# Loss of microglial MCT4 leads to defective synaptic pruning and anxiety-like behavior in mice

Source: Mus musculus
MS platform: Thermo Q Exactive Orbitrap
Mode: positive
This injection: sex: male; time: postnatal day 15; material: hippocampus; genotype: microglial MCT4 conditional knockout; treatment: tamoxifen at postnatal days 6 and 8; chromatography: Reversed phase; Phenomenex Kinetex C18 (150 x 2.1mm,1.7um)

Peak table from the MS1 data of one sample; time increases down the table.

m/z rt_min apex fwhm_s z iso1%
107.529 4.30 5.2e4 24 - -
139.112 4.30 4.3e4 2 - -
106.029 4.30 4.1e4 3 - -
155.070 4.30 3.8e4 5 - -
329.918 4.30 3.1e4 3 - -
183.986 4.31 1.5e5 2 - -
130.050 4.31 3.7e4 7 - -
245.945 4.31 3.4e4 5 - -
142.978 4.31 3.3e4 4 - -
183.138 4.31 3.2e4 3 - -
391.284 4.31 3.2e4 2 - -
234.944 4.32 2.8e4 6 - -
90.009 4.33 2.0e5 5 - -
153.128 4.33 3.5e4 37 - -
98.060 4.33 3.2e4 4 - -
115.964 4.34 3.2e5 5 - -
113.960 4.34 1.1e5 28 - -
112.520 4.34 7.6e4 10 - -
125.964 4.34 4.6e4 16 - -
97.040 4.34 4.0e4 8 - -
132.066 4.34 4.0e4 27 - -
323.888 4.34 3.5e4 2 - -
138.986 4.34 3.0e4 3 - -
154.985 4.35 1.5e5 3 - -
157.123 4.35 3.5e4 3 - -
151.112 4.35 3.3e4 2 - -
172.997 4.35 5.1e4 6 - -
104.532 4.35 4.9e4 4 - -
70.065 4.35 3.8e4 4 - -
142.991 4.36 2.9e4 6 - -
185.154 4.36 3.1e4 11 - -
118.032 4.37 4.4e4 10 - -
129.954 4.37 3.6e4 4 - -
111.055 4.37 3.5e4 6 - -
111.081 4.37 3.4e4 10 - -
173.117 4.37 3.4e4 5 - -
145.930 4.37 3.2e4 2 - -
275.889 4.38 3.6e4 2 - -
119.957 4.38 3.1e4 6 - -
353.834 4.38 2.9e4 3 - -
166.991 4.38 2.8e4 1 - -
165.091 4.38 2.6e4 3 - -
88.023 4.38 5.4e5 6 - -
182.977 4.38 7.1e4 5 - -
323.888 4.38 5.2e4 12 - -
263.900 4.38 4.0e4 21 - -
225.915 4.38 3.6e4 1 - -
140.982 4.38 3.3e4 3 - -
170.961 4.38 3.3e4 3 - -
536.165 4.38 3.3e4 3 - -
116.107 4.38 3.2e4 8 - -
133.975 4.39 1.0e5 39 - -
318.908 4.39 4.8e4 3 - -
127.972 4.39 3.8e4 17 - -
136.076 4.39 3.7e4 5 - -
382.837 4.39 3.4e4 6 - -
201.973 4.40 4.3e4 19 - -
274.901 4.40 3.8e4 6 - -
87.092 4.40 3.3e4 5 - -
77.001 4.40 3.1e4 13 - -
111.538 4.40 2.9e4 4 - -
209.154 4.40 2.6e4 1 - -
269.247 4.41 2.9e4 1 - -
138.055 4.41 2.9e4 3 - -
115.964 4.42 3.4e5 5 - -
154.985 4.42 1.2e5 4 - -
110.017 4.42 1.2e5 4 - -
232.928 4.42 4.3e4 4 - -
100.513 4.42 3.9e4 11 - -
125.972 4.42 3.9e4 7 - -
158.154 4.42 3.1e4 4 - -
182.977 4.42 7.0e4 4 - -
153.011 4.42 3.3e4 2 - -
70.065 4.42 3.1e4 5 - -
199.001 4.42 2.8e4 5 - -
159.102 4.42 2.5e4 2 - -
154.999 4.43 3.8e4 11 - -
391.284 4.43 3.7e4 13 - -
151.112 4.43 3.0e4 6 - -
140.991 4.43 3.0e4 3 - -
105.520 4.44 4.0e4 3 - -
124.087 4.44 3.7e4 14 - -
98.060 4.44 2.9e4 4 - -
140.002 4.44 3.3e4 11 - -
140.982 4.45 2.7e4 3 - -
131.082 4.46 3.5e4 2 - -
112.520 4.46 4.0e4 11 - -
102.037 4.47 7.4e4 6 - -
141.965 4.47 3.5e4 9 - -
142.991 4.47 2.7e4 3 - -
129.954 4.47 2.5e4 2 - -
83.058 4.48 5.4e4 7 - -
211.169 4.48 3.1e4 7 - -
88.953 4.48 2.6e4 3 - -
69.070 4.48 2.4e4 3 - -
130.492 4.48 3.5e4 2 - -
87.055 4.48 3.2e4 8 - -
89.002 4.48 3.1e4 4 - -
115.029 4.48 3.0e4 5 - -
90.020 4.48 2.6e4 4 - -
89.008 4.48 2.5e4 3 - -
97.534 4.48 2.4e4 3 - -
182.976 4.49 6.6e4 2 - -
141.953 4.49 4.8e4 8 - -
182.996 4.49 3.0e4 6 - -
302.897 4.49 2.8e4 9 - -
167.982 4.49 2.7e4 1 - -
90.523 4.49 8.6e4 11 - -
170.981 4.49 4.4e4 6 - -
113.007 4.49 3.5e4 6 - -
245.945 4.50 3.4e4 2 - -
131.969 4.50 2.5e4 2 - -
115.964 4.51 2.7e5 2 - -
144.066 4.51 3.3e4 3 - -
159.102 4.51 3.2e4 8 - -
235.960 4.51 2.8e4 3 - -
145.086 4.51 2.7e4 4 - -
182.977 4.51 7.4e4 6 - -
119.037 4.51 3.8e4 3 - -
211.968 4.51 3.3e4 3 - -
212.946 4.51 3.2e4 3 - -
230.983 4.51 2.9e4 2 - -
140.952 4.51 2.6e4 4 - -
121.027 4.51 2.5e4 3 - -
171.138 4.52 3.6e4 21 - -
273.955 4.52 3.1e4 3 - -
131.979 4.52 3.1e4 3 - -
163.965 4.52 2.9e4 4 - -
212.001 4.52 3.3e4 14 - -
90.530 4.52 3.1e4 4 - -
130.978 4.52 2.4e4 2 - -
125.973 4.54 3.6e4 2 - -
215.983 4.54 3.2e4 3 - -
113.007 4.55 3.0e4 2 - -
113.960 4.56 9.9e4 7 - -
163.940 4.56 5.6e4 18 - -
236.957 4.56 2.9e4 2 - -
151.112 4.56 2.8e4 2 - -
142.991 4.56 2.6e4 3 - -
110.009 4.56 3.4e4 5 - -
135.117 4.56 3.1e4 9 - -
145.955 4.56 3.1e4 2 - -
129.959 4.56 3.0e4 2 - -
184.970 4.56 2.9e4 3 - -
98.995 4.56 2.8e4 5 - -
116.107 4.56 2.8e4 6 - -
127.982 4.56 2.7e4 2 - -
165.091 4.56 2.6e4 4 - -
119.086 4.56 2.5e4 5 - -
144.066 4.56 2.4e4 3 - -
137.060 4.56 2.4e4 8 - -
132.987 4.57 2.8e4 6 - -
100.112 4.57 2.3e4 2 - -
90.020 4.57 3.0e4 7 - -
115.029 4.59 3.7e4 5 - -
163.965 4.59 3.5e4 8 - -
184.990 4.59 3.1e4 2 - -
90.008 4.59 8.7e4 2 - -
182.977 4.59 7.0e4 7 - -
131.082 4.59 4.8e4 24 - -
142.978 4.59 4.0e4 12 - -
318.908 4.59 3.5e4 12 - -
89.071 4.59 3.4e4 5 - -
173.030 4.59 3.2e4 4 - -
350.058 4.59 3.1e4 5 - -
265.903 4.59 2.8e4 3 - -
188.979 4.59 2.5e4 3 - -
141.965 4.60 3.9e4 2 - -
138.986 4.60 3.3e4 14 - -
111.044 4.60 3.2e4 2 - -
236.957 4.60 3.0e4 4 - -
123.044 4.60 2.8e4 5 - -
197.117 4.60 2.7e4 6 - -
237.909 4.60 2.6e4 3 - -
269.247 4.60 2.4e4 3 - -
154.942 4.60 3.8e4 32 - -
77.001 4.60 3.0e4 5 - -
106.963 4.60 2.9e4 7 - -
143.963 4.60 2.8e4 8 - -
142.027 4.60 2.5e4 3 - -
142.967 4.60 2.3e4 2 - -
124.051 4.61 2.5e4 2 - -
275.938 4.62 2.4e4 5 - -
116.966 4.62 2.8e4 9 - -
90.009 4.63 1.1e5 2 - -
225.132 4.63 2.8e4 4 - -
140.952 4.63 2.5e4 3 - -
131.997 4.63 3.6e4 18 - -
138.991 4.63 2.8e4 5 - -
80.016 4.63 2.6e4 4 - -
434.852 4.63 2.6e4 3 - -
133.927 4.64 2.7e4 7 - -
158.081 4.64 2.1e4 3 - -
112.021 4.65 4.3e4 6 - -
94.546 4.65 3.6e4 3 - -
183.982 4.65 3.2e4 2 - -
122.097 4.65 2.8e4 2 - -
100.967 4.65 2.7e4 3 - -
121.027 4.65 2.6e4 3 - -
151.112 4.65 2.6e4 4 - -
195.101 4.65 2.4e4 2 - -
108.537 4.66 2.9e4 3 - -
250.147 4.66 2.3e4 3 - -
86.007 4.66 2.6e4 3 - -
138.055 4.67 3.0e4 11 - -
184.970 4.67 2.4e4 4 - -
90.009 4.67 1.1e5 5 - -
122.019 4.67 4.2e4 34 - -
90.020 4.67 2.5e4 3 - -
141.965 4.69 3.8e4 4 - -
97.040 4.69 3.7e4 13 - -
129.066 4.69 2.8e4 12 - -
131.534 4.69 2.8e4 2 - -
142.991 4.69 2.1e4 6 - -
87.092 4.69 4.4e4 4 - -
269.921 4.69 3.2e4 16 - -
154.984 4.70 8.3e4 10 - -
110.016 4.70 7.5e4 14 - -
141.953 4.70 5.2e4 7 - -
131.969 4.70 3.5e4 12 - -
126.028 4.70 3.5e4 10 - -
326.874 4.70 3.4e4 2 - -
98.060 4.70 3.3e4 26 - -
211.170 4.70 3.3e4 9 - -
89.071 4.70 3.2e4 5 - -
74.976 4.70 3.1e4 11 - -
98.071 4.70 3.0e4 7 - -
286.855 4.70 2.9e4 7 - -
112.956 4.70 2.9e4 5 - -
83.022 4.70 2.5e4 3 - -
113.960 4.70 9.1e4 8 - -
131.979 4.70 3.5e4 4 - -
115.029 4.70 3.4e4 5 - -
209.154 4.70 3.3e4 7 - -
264.873 4.70 3.3e4 15 - -
165.091 4.70 2.8e4 5 - -
288.892 4.70 2.6e4 2 - -
145.086 4.70 2.5e4 4 - -
119.086 4.71 2.8e4 4 - -
183.982 4.71 3.8e4 5 - -
102.037 4.73 5.4e4 4 - -
201.973 4.73 3.4e4 8 - -
111.044 4.73 2.7e4 6 - -
110.009 4.74 3.4e4 2 - -
163.965 4.74 3.2e4 8 - -
90.008 4.74 1.2e5 3 - -
141.953 4.74 5.0e4 9 - -
141.964 4.74 4.8e4 2 - -
226.016 4.74 4.7e4 4 - -
151.076 4.74 4.0e4 34 - -
201.991 4.74 3.8e4 11 - -
138.991 4.74 3.6e4 5 - -
391.284 4.74 3.5e4 8 - -
132.987 4.74 3.3e4 9 - -
144.066 4.74 3.1e4 10 - -
179.991 4.74 3.1e4 3 - -
137.060 4.74 3.1e4 3 - -
227.164 4.74 3.1e4 2 - -
240.032 4.74 3.0e4 6 - -
161.974 4.74 2.9e4 6 - -
142.027 4.74 2.9e4 2 - -
122.097 4.74 2.8e4 6 - -
130.982 4.74 2.6e4 12 - -
182.977 4.75 8.0e4 8 - -
211.132 4.75 3.9e4 33 - -
111.024 4.75 3.6e4 1 - -
131.534 4.75 3.5e4 2 - -
159.102 4.75 3.4e4 11 - -
140.002 4.75 3.3e4 13 - -
190.979 4.75 3.2e4 9 - -
151.112 4.75 2.9e4 11 - -
123.044 4.75 2.5e4 9 - -
191.935 4.75 2.5e4 4 - -
142.978 4.76 3.9e4 19 - -
131.980 4.76 3.6e4 6 - -
184.990 4.76 3.5e4 9 - -
299.913 4.76 3.5e4 4 - -
145.955 4.76 3.0e4 2 - -
188.979 4.76 3.0e4 9 - -
125.972 4.76 2.7e4 3 - -
133.927 4.76 2.9e4 4 - -
116.107 4.77 2.8e4 2 - -
127.972 4.77 2.8e4 7 - -
212.001 4.78 3.6e4 5 - -
211.169 4.78 3.3e4 8 - -
350.893 4.78 3.2e4 3 - -
318.908 4.78 3.2e4 8 - -
185.154 4.78 3.2e4 26 - -
129.066 4.78 3.0e4 7 - -
145.086 4.78 3.2e4 2 - -
434.852 4.78 3.2e4 4 - -
212.945 4.78 3.0e4 3 - -
130.978 4.78 3.0e4 3 - -
222.504 4.78 2.7e4 3 - -
154.984 4.79 8.0e4 5 - -
124.087 4.79 4.1e4 19 - -
135.992 4.79 3.6e4 2 - -
106.963 4.79 3.3e4 15 - -
195.099 4.79 3.2e4 9 - -
273.955 4.79 3.2e4 8 - -
112.021 4.79 3.1e4 2 - -
236.957 4.79 3.0e4 14 - -
272.919 4.79 3.0e4 10 - -
153.033 4.79 3.0e4 2 - -
115.029 4.79 2.6e4 2 - -
90.008 4.80 1.4e5 5 - -
110.016 4.80 7.1e4 5 - -
94.521 4.80 2.9e4 6 - -
90.020 4.80 3.4e4 7 - -
173.079 4.80 2.4e4 3 - -
187.134 4.81 3.0e4 4 - -
113.036 4.81 3.8e4 3 - -
129.959 4.81 3.1e4 3 - -
133.927 4.81 2.9e4 2 - -
137.000 4.81 2.7e4 4 - -
142.027 4.81 2.6e4 3 - -
112.076 4.81 2.5e4 2 - -
98.509 4.82 9.9e4 13 - -
131.534 4.83 4.2e4 4 - -
72.009 4.83 4.0e4 9 - -
113.007 4.83 3.6e4 18 - -
98.995 4.83 3.0e4 18 - -
83.063 4.84 4.5e4 7 - -
129.091 4.84 4.1e4 38 - -
98.071 4.84 3.1e4 9 - -
110.009 4.84 3.1e4 3 - -
145.990 4.84 4.0e4 15 - -
154.999 4.84 3.8e4 20 - -
201.973 4.84 3.6e4 2 - -
326.874 4.84 3.4e4 1 - -
197.154 4.84 3.3e4 31 - -
98.961 4.84 3.2e4 12 - -
159.976 4.84 3.1e4 8 - -
112.520 4.84 3.0e4 3 - -
160.966 4.84 2.8e4 9 - -
77.001 4.85 3.3e4 12 - -
318.908 4.85 3.2e4 7 - -
151.983 4.85 2.8e4 3 - -
100.030 4.85 2.7e4 7 - -
165.091 4.85 2.5e4 5 - -
130.534 4.85 3.9e4 8 - -
110.025 4.85 3.5e4 18 - -
372.882 4.85 2.9e4 3 - -
116.107 4.85 2.8e4 6 - -
140.002 4.86 3.0e4 6 - -
299.913 4.86 3.0e4 2 - -
158.154 4.86 2.4e4 4 - -
197.118 4.88 2.9e4 10 - -
137.060 4.88 2.2e4 3 - -
70.065 4.88 3.2e4 4 - -
141.051 4.88 2.9e4 5 - -
302.897 4.88 2.7e4 6 - -
73.532 4.88 2.7e4 3 - -
131.997 4.88 2.5e4 3 - -
138.055 4.88 2.5e4 5 - -
90.009 4.89 1.4e5 3 - -
212.945 4.89 2.8e4 5 - -
234.928 4.89 3.2e4 2 - -
124.051 4.89 2.8e4 3 - -
144.066 4.89 2.5e4 4 - -
89.071 4.89 2.4e4 4 - -
182.977 4.90 8.2e4 18 - -
110.016 4.90 8.0e4 9 - -
109.516 4.90 3.5e4 8 - -
127.972 4.90 2.8e4 2 - -
326.874 4.91 3.2e4 3 - -
115.029 4.92 3.8e4 7 - -
212.001 4.92 2.9e4 8 - -
122.060 4.92 2.6e4 2 - -
90.008 4.93 1.3e5 1 - -
131.979 4.93 4.0e4 6 - -
181.029 4.93 3.3e4 3 - -
401.874 4.93 3.3e4 2 - -
179.991 4.93 3.3e4 6 - -
103.956 4.94 3.3e4 5 - -
112.076 4.95 2.5e4 3 - -
90.008 4.96 1.3e5 2 - -
226.016 4.96 3.1e4 4 - -
163.965 4.96 2.4e4 2 - -
158.081 4.97 2.5e4 2 - -
80.948 4.97 2.4e4 2 - -
130.982 4.98 2.3e4 4 - -
